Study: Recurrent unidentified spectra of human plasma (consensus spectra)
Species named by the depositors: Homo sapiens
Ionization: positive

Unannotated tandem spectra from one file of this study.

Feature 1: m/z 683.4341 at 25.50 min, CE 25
86.097 11
146.982 24
184.073 19
185.077 2
206.055 2
245.019 3
259.034 2
264.269 11
265.272 2
304.092 6
315.097 4
318.108 3
367.284 2
369.144 4
369.182 2
374.170 5
428.217 2
441.237 3
445.329 2
500.311 2
513.259 3
683.434 100

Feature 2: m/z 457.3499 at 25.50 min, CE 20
89.060 1
133.086 1
165.091 1
209.117 1
315.180 6
439.357 1
441.321 2
457.350 100

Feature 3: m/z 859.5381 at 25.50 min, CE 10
184.072 3
859.536 100

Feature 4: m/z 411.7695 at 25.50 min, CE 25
86.095 6
184.073 2
271.154 3
313.205 3
319.194 4
337.205 4
345.210 100
346.213 19
359.167 3
363.220 7
386.237 10
387.240 2

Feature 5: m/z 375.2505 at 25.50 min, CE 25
249.110 1
335.168 1
375.251 100

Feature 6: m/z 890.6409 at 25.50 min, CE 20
86.097 2
89.060 12
104.107 4
133.086 14
177.113 5
184.074 100
185.077 4
283.263 60
284.267 4

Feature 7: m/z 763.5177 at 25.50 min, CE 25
87.043 2
89.059 1
133.085 1
146.981 1
184.072 4
185.076 1
623.501 1
763.518 100

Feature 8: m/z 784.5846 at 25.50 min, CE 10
184.071 10
784.584 100

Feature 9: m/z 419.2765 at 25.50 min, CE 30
293.135 1
419.277 100

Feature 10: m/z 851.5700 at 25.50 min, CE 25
86.097 1
87.044 2
89.060 1
133.086 1
184.073 10
185.077 1
851.570 100

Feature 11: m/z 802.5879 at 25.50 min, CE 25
87.040 2
89.056 18
133.083 15
177.109 4
184.070 53
185.074 3
283.260 100
284.264 7

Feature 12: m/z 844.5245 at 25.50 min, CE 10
86.096 3
184.073 32
185.077 2
785.454 4
844.527 100
